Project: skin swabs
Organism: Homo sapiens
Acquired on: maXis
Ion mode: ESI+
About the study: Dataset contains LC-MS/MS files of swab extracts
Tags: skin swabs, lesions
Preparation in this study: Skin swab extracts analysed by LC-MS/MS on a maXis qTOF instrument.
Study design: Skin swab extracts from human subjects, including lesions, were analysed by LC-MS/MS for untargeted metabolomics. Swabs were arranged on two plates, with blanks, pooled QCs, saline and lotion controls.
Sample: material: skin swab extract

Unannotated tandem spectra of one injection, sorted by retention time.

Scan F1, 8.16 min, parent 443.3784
mass/charge	119.086	121.098	137.113	149.130	166.133	174.136	175.143	177.159	191.177	201.186	217.191	219.204	228.130	235.211	255.239	273.270	287.273	367.333	407.374	425.378	426.339	441.369
RA	515	290	253	246	253	313	374	488	424	253	431	286	300	522	347	353	242	808	310	1000	344	761

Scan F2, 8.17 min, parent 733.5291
mass/charge	81.068	117.072	117.088	173.150	228.117	292.105	329.229	389.215	419.212	431.206	441.311	477.333	506.676	527.852	559.277	590.401	680.383	685.438	691.514	703.223	731.447	731.514
RA	617	508	500	650	759	684	600	592	575	625	550	567	559	692	559	692	692	625	592	500	1000	800

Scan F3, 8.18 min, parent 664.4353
mass/charge	89.059	174.106	189.161	228.125	233.164	305.311	345.730	352.727	357.192	359.923	395.283	429.290	461.729	519.333	535.356	661.415	661.478	662.497	662.568	662.746	662.929	664.436
RA	140	103	118	112	98	97	116	132	123	110	98	99	159	124	110	103	115	116	180	124	91	1000

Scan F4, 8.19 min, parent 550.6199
mass/charge	90.972	145.119	158.122	175.130	199.170	220.855	228.119	233.173	280.088	298.347	306.140	314.203	409.121	471.260	527.993	531.407	544.266	547.365	547.396	547.596	548.392	548.617
RA	281	226	287	206	245	167	156	200	167	234	181	248	214	159	223	192	187	181	156	718	301	1000

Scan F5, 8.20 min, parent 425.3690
mass/charge	95.085	107.082	109.096	121.097	123.117	135.116	149.135	159.115	161.132	175.004	203.175	205.157	205.197	217.193	219.172	219.208	231.169	259.214	271.201	287.269	384.220	407.364
RA	563	540	545	561	568	535	398	416	338	475	357	746	398	292	344	1000	579	460	512	537	320	759

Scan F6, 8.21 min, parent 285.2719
mass/charge	101.057	111.077	149.128	175.094	184.048	209.187	217.909	243.228	261.894
RA	739	470	497	645	551	376	672	416	1000

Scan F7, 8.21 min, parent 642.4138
mass/charge	117.086	185.151	188.781	193.123	243.164	261.215	265.060	333.316	343.179	405.786	484.755	495.931	499.259	502.329	509.328	569.341	631.936	634.332	639.549	639.943	640.354	640.429
RA	834	575	354	756	402	528	488	795	417	457	614	504	315	700	795	323	645	339	402	535	543	1000

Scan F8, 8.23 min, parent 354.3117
mass/charge	77.004	99.061	100.117	113.075	115.060	117.075	121.066	129.072	131.086	132.091	147.081	181.129	269.223	311.270	313.292	314.296	331.301	332.308	333.299	336.309	349.322	354.315
RA	38	98	28	67	28	35	62	80	28	59	48	30	26	27	126	29	598	154	44	27	27	1000

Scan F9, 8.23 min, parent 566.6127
mass/charge	80.947	89.056	117.093	133.092	149.098	175.131	177.105	229.119	229.163	242.219	261.219	261.907	298.350	303.245	310.294	318.219	359.130	373.229	387.273	469.333	564.399	564.641
RA	300	251	519	179	343	179	239	386	245	242	441	242	398	202	444	219	239	173	265	176	199	1000

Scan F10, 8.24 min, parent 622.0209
mass/charge	133.089	168.102	226.098	228.118	228.896	231.123	234.008	236.844	267.175	283.170	286.934	291.850	377.975	393.973	408.920	413.975	540.006	619.225	619.422	619.929	620.424	622.024
RA	209	247	230	249	204	170	199	189	254	204	199	300	204	216	168	175	362	240	700	986	607	1000

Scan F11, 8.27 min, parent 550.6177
mass/charge	80.943	89.057	113.132	138.902	173.089	177.113	178.999	227.199	229.926	230.177	295.305	296.328	298.340	307.264	308.162	365.238	407.297	513.250	534.457	547.597	548.322	548.608
RA	179	232	265	253	235	262	291	173	200	226	194	218	565	271	297	191	226	185	215	838	223	1000

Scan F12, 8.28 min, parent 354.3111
mass/charge	89.038	98.983	99.061	102.030	113.076	117.071	118.068	121.063	129.069	147.085	149.098	155.104	181.199	206.006	251.265	267.941	295.278	313.292	314.293	329.293	331.302	332.303
RA	52	57	236	56	135	63	50	104	54	99	62	53	52	50	87	58	104	379	74	54	1000	357

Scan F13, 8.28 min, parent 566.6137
mass/charge	87.041	99.074	117.094	161.119	162.909	163.108	231.057	233.181	261.228	287.681	296.318	298.348	311.336	314.351	337.216	367.291	372.249	398.735	406.326	500.356	564.605	564.656
RA	636	503	1000	470	570	470	497	755	709	543	490	490	503	722	550	563	676	503	457	596	477	729

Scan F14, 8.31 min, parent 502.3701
mass/charge	97.103	99.080	101.094	115.088	115.110	116.113	117.089	146.112	173.152	175.132	191.128	203.161	228.113	231.159	233.175	241.206	309.272	329.244	349.261	426.307	461.339	477.404
RA	152	181	219	144	813	126	1000	112	321	790	106	118	119	116	344	152	116	100	155	104	109	216

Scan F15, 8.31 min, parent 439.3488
mass/charge	107.088	123.112	133.103	135.135	177.163	184.172	201.165	205.193	231.214	233.185	235.166	243.213	260.209	271.318	309.252	315.232	367.814	393.354	421.345	422.341	437.261	439.352
RA	331	212	264	344	542	259	270	212	212	215	325	204	171	204	242	190	267	209	460	176	204	1000

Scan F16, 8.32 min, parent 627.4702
mass/charge	101.059	117.094	145.069	186.103	193.118	251.187	261.184	261.219	262.224	319.262	320.257	327.828	347.249	377.307	456.338	624.752	625.405	625.531
RA	44	55	42	59	181	47	46	1000	168	282	46	49	45	47	40	58	77	49

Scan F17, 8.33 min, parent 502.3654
mass/charge	101.066	111.120	115.108	117.090	158.114	169.053	173.115	173.151	175.132	176.145	193.037	231.197	233.173	238.916	251.195	286.814	349.254	407.299	441.377	460.721	499.024	499.464
RA	246	209	666	1000	193	182	319	530	338	178	167	149	679	160	145	143	138	163	138	138	163	156

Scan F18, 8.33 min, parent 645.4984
mass/charge	121.021	145.124	149.056	177.125	203.129	261.219	271.151	301.244	319.263	325.183	342.767	439.332	496.333	563.362	601.452	625.462	627.487	642.921	643.403	643.478	643.586	645.495
RA	61	66	51	93	64	349	79	91	169	77	69	108	64	62	51	52	110	73	73	77	59	1000

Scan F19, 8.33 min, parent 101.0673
mass/charge	100.074	101.070	101.108
RA	80	1000	129

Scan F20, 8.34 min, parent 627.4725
mass/charge	117.095	127.148	135.080	149.097	177.126	193.123	194.123	233.172	235.165	251.160	261.222	261.264	262.226	291.224	309.201	319.262	320.263	377.310	435.347	493.386	625.760	627.480
RA	63	90	46	41	52	145	75	136	40	178	1000	55	200	75	102	902	109	111	46	66	46	397

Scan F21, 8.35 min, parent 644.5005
mass/charge	85.099	97.061	127.153	252.157	261.219	262.219	271.140	287.174	319.260	320.262	346.792	429.279	447.292	627.480	628.495	640.923	641.372	641.426	641.976	642.380	642.909	644.507
RA	127	134	127	127	1000	222	95	98	176	168	123	122	110	421	169	98	116	132	120	98	103	819

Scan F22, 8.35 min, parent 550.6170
mass/charge	103.079	150.109	177.163	221.112	223.254	258.821	265.253	273.249	285.815	298.347	315.310	340.766	342.772	547.349	547.380	547.521	547.595	547.704	548.437	548.497	548.609	550.625
RA	50	49	42	34	31	40	60	31	46	124	47	35	36	35	42	62	135	68	50	39	296	1000

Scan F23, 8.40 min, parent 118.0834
mass/charge	118.084
RA	1000

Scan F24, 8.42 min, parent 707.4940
mass/charge	117.084	175.134	221.130	228.121	229.126	233.177	279.147	293.188	313.195	331.212	389.251	464.672	531.356	591.362	641.480	661.457	703.535	703.913	704.517	704.620	705.443	705.526
RA	587	365	378	391	400	522	370	274	270	356	300	287	326	296	304	296	374	417	1000	300	278	356

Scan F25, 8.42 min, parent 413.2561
mass/charge	228.118	246.016	279.165	302.141	320.818	396.415	411.479
RA	868	553	539	1000	684	500	710

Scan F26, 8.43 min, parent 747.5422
mass/charge	115.094	117.088	133.089	219.156	233.164	244.848	331.219	342.779	376.326	413.272	429.266	528.406	550.275	574.430	589.396	689.087	701.150	705.121	708.975	744.510	744.583	745.589
RA	357	314	348	319	343	449	353	435	319	599	314	314	449	468	415	328	324	483	328	1000	584	449

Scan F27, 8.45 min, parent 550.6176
mass/charge	99.079	115.110	116.113	117.087	169.189	173.153	228.127	231.200	243.172	255.198	259.976	272.190	297.296	417.793	477.215	484.847	542.393	544.395	547.101	547.601	548.609	550.625
RA	50	59	80	50	57	73	45	49	85	61	62	51	60	52	46	44	88	47	55	96	308	1000

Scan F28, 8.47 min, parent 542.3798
mass/charge	81.028	115.111	162.906	173.154	175.010	185.132	196.981	214.155	219.151	228.113	231.195	286.113	293.191	347.288	371.237	389.254	427.312	428.309	463.391	487.326	503.391	540.578
RA	423	813	203	844	187	407	189	706	187	297	1000	183	170	249	178	183	326	222	247	272	176	170

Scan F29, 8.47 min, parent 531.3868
mass/charge	89.062	115.112	117.088	118.094	160.139	173.153	175.131	176.134	177.108	233.176	233.271	234.176	272.803	291.215	323.143	342.781	344.759	361.989	367.261	405.988	515.295	523.393
RA	179	244	667	134	123	432	1000	90	89	156	88	94	86	168	88	85	88	107	107	97	114	104

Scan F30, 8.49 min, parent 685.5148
mass/charge	115.075	128.148	135.080	163.113	173.112	175.130	205.160	251.167	261.221	262.220	285.235	291.214	309.202	319.263	320.264	342.767	377.299	435.346	493.377	553.881	682.620	683.559
RA	68	74	197	68	73	217	98	159	1000	165	74	114	137	757	344	67	273	100	74	80	72	77

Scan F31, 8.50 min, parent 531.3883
mass/charge	87.079	97.106	101.093	108.079	115.095	115.110	116.117	117.090	118.091	162.904	173.150	175.133	176.132	231.191	233.174	251.177	291.222	292.224	359.425	416.717	417.962	529.392
RA	71	64	83	79	76	364	148	1000	234	54	384	564	137	77	251	60	269	54	54	71	58	67

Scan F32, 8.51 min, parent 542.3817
mass/charge	81.028	101.095	115.077	115.112	117.089	173.152	175.132	185.134	206.140	213.221	214.152	228.120	231.197	233.172	243.177	301.723	347.274	371.247	405.306	429.279	488.345	539.370
RA	232	203	100	404	182	1000	115	192	110	83	366	180	431	253	244	80	187	94	90	220	97	94

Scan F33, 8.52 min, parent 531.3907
mass/charge	85.097	98.980	101.096	103.073	112.955	115.078	115.110	117.089	173.148	175.131	176.139	191.141	231.195	233.172	234.174	235.961	264.196	290.962	349.254	361.786	362.164	502.761
RA	112	97	203	121	112	100	482	1000	315	854	121	121	257	417	105	102	104	122	185	98	96	115

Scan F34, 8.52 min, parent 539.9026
mass/charge	101.092	115.110	117.091	135.101	173.150	175.130	214.157	231.191	255.160	272.195	281.055	282.287	284.813	289.231	311.215	347.276	348.278	371.225	387.256	397.250	424.325	429.259
RA	171	506	304	158	1000	192	160	455	154	173	139	122	194	133	122	314	124	179	160	180	154	147

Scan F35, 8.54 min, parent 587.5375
mass/charge	127.071	157.125	249.161	254.134	259.246	269.268	270.182	284.862	298.919	327.153	330.199	375.245	413.258	417.765	420.740	460.869	488.847	507.434	546.973	553.922	585.430	585.499
RA	704	1000	817	765	791	548	696	765	591	591	504	817	565	600	895	487	626	730	730	791	643	556

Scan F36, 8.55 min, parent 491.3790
mass/charge	96.920	98.915	98.980	109.105	133.024	179.181	184.888	198.888	216.922	237.160	267.267	268.272	276.830	286.120	325.121	365.244	383.360	399.249	433.244	460.944	476.338	491.385
RA	139	224	781	197	212	176	209	142	207	125	159	250	207	163	156	594	132	221	168	178	135	1000

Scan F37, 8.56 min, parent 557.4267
mass/charge	103.073	104.077	107.072	162.904	198.856	228.121	299.290	306.825	316.988	377.718	420.270	473.192	515.342	516.951	523.875	553.879	554.371	554.884	555.414
RA	1000	304	310	340	259	183	462	472	249	112	223	391	294	507	249	386	381	198	345

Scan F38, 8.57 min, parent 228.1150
mass/charge	80.945	81.061	139.086	145.951	175.155	186.950	193.163	211.204	226.282
RA	811	1000	547	947	316	526	684	526	432

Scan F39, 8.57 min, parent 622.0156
mass/charge	99.078	101.091	117.090	157.120	158.124	181.123	200.212	206.142	230.214	235.164	282.964	287.953	296.199	300.171	303.799	309.233	313.199	349.958	351.974	385.311	393.963	462.327
RA	489	431	1000	542	393	415	649	298	473	420	388	420	415	330	346	367	441	362	330	308	468	362

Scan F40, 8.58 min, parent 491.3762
mass/charge	95.085	98.920	98.983	125.141	127.108	132.076	135.028	154.106	177.114	193.021	198.859	239.150	243.795	267.267	268.269	288.072	365.244	377.181	436.364	475.384	489.430	491.381
RA	122	107	167	144	115	88	89	110	94	117	111	188	94	135	110	100	434	96	119	294	95	1000

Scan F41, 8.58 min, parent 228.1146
mass/charge	183.956	188.007	204.997
RA	719	886	1000

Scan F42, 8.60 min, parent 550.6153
mass/charge	115.121	175.134	184.891	215.199	227.123	252.236	255.101	281.177	298.346	299.278	317.809	353.134	371.159	375.238	461.336	474.275	483.191	491.377	527.982	539.998	547.598	548.614
RA	87	73	82	87	87	116	98	110	312	101	82	126	78	75	127	73	127	191	85	90	222	1000

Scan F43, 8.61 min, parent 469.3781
mass/charge	143.086	177.130	213.104	302.023	331.250	341.775	383.786	390.936	397.058	402.789	409.304	413.379	413.817	446.995	466.533	467.544
RA	657	486	394	412	263	337	240	109	229	291	423	103	240	252	1000	743

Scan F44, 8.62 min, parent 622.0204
mass/charge	87.037	90.064	99.077	145.087	157.119	229.125	245.938	259.245	269.947	275.079	302.079	309.954	311.089	334.927	371.335	441.318	514.761	523.089	579.310	591.358	618.919	620.409
RA	582	493	437	335	405	1000	525	373	974	354	361	747	500	399	329	316	443	500	348	563	323	810

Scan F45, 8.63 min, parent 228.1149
mass/charge	144.075	162.967	163.963	182.960
RA	1000	901	789	732

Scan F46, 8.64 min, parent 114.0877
mass/charge	113.073	114.030	114.090
RA	212	588	1000

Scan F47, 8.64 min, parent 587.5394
mass/charge	80.947	101.071	144.108	150.072	173.144	231.148	243.118	245.083	254.823	265.178	310.861	333.795	360.315	368.064	385.793	427.079	434.772	457.359	481.325	583.910	584.410	584.929
RA	782	677	798	814	476	653	467	363	427	887	290	403	613	395	266	419	347	1000	750	556	379	516

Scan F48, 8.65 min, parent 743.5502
mass/charge	94.034	115.074	128.148	175.130	177.123	200.207	228.131	235.167	251.161	251.185	252.181	261.220	262.224	262.277	303.265	309.203	319.264	362.333	377.307	447.292	493.375	662.498
RA	105	125	92	92	108	93	90	93	114	192	103	1000	234	88	124	112	722	97	105	108	110	157

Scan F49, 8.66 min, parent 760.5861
mass/charge	127.145	135.076	178.128	179.107	193.109	233.171	261.218	277.194	319.265	331.221	393.033	446.296	493.407	527.741	579.400	615.514	699.411	757.508	757.561	758.014	758.516	760.595
RA	178	176	153	153	232	171	930	211	268	155	160	195	178	153	157	155	202	589	174	505	167	1000

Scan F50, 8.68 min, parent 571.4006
mass/charge	81.030	115.111	117.089	157.113	173.152	174.158	175.140	185.134	214.154	231.193	232.201	233.179	243.175	272.190	273.164	289.239	311.215	347.278	369.258	371.241	427.307	545.364
RA	311	756	367	112	1000	144	113	285	387	423	114	154	240	143	226	162	134	276	119	144	137	115

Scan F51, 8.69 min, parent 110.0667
mass/charge	109.074	110.069	110.358
RA	212	1000	33

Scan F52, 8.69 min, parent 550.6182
mass/charge	87.077	95.089	103.077	133.085	159.997	165.922	173.149	228.116	247.046	280.270	292.195	296.283	298.345	308.024	355.348	380.789	416.770	516.804	528.884	533.007	547.599	548.607
RA	53	52	113	97	95	65	57	58	61	100	80	76	62	56	57	67	54	71	65	53	101	1000

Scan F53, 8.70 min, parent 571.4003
mass/charge	81.028	101.095	115.110	117.090	173.153	175.134	185.131	214.154	215.159	231.198	232.192	233.172	243.171	255.151	272.201	289.236	307.246	347.272	369.250	427.302	429.278	568.621
RA	271	182	419	332	1000	180	113	154	70	118	83	207	104	64	115	84	73	229	128	117	81	79

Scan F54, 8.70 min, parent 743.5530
mass/charge	117.088	163.110	174.105	175.132	185.886	193.123	233.173	251.160	261.218	262.221	291.190	309.204	319.261	320.263	349.250	359.292	367.267	377.300	493.383	593.444	609.483	741.220
RA	164	90	72	71	68	191	140	155	1000	372	63	199	613	219	79	72	113	189	134	62	77	63

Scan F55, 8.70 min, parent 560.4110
mass/charge	97.101	101.093	115.072	115.110	117.089	173.152	175.128	176.139	223.030	228.117	231.152	233.171	234.172	271.193	333.250	344.756	349.253	350.254	407.297	466.338	483.345	557.447
RA	105	190	181	685	1000	643	911	94	85	150	129	960	127	87	107	81	151	82	168	108	88	95

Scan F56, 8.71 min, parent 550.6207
mass/charge	168.938	227.132	271.263	283.277	293.299	296.262	296.335	298.346	299.354	313.263	363.211	420.231	442.340	471.362	477.391	508.274	547.596	548.431	548.501	548.608	548.663	550.624
RA	48	48	46	61	37	56	56	88	51	41	41	48	41	66	56	41	241	32	44	570	64	1000

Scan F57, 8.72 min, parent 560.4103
mass/charge	81.068	83.081	115.073	115.115	117.089	121.099	159.136	173.151	175.130	184.889	192.072	228.115	231.190	233.165	234.174	240.235	291.215	309.211	382.254	417.228	425.335	497.361
RA	157	118	310	157	1000	166	108	292	863	108	104	253	207	109	104	137	140	101	103	140	144	98

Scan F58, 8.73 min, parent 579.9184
mass/charge	98.984	115.111	116.111	173.150	180.100	214.154	231.268	243.173	272.188	296.283	328.965	427.286	442.289	461.246	462.048	486.100	486.425	505.316	522.598	557.882	563.379	579.919
RA	444	1000	373	324	427	369	369	329	320	396	329	302	351	329	329	355	458	324	467	351	498	440

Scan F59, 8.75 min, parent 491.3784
mass/charge	95.084	98.982	137.093	167.182	215.785	228.789	243.121	267.278	288.138	299.963	304.850	323.104	323.239	354.815	365.257	433.328	451.781	463.410	464.946	475.355	475.392	491.380
RA	454	623	289	516	254	277	289	296	362	238	273	273	377	254	338	254	269	254	285	250	365	1000

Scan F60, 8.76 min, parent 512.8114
mass/charge	113.074	181.082	228.110	228.134	269.117	295.207	307.168	307.260	318.785	363.777	408.788	438.839	454.808	469.748	470.180	471.002	471.802	495.390	507.807	509.865	510.288	510.339
RA	1000	815	773	538	580	420	420	378	580	513	546	798	403	344	538	496	790	504	403	563	429	471
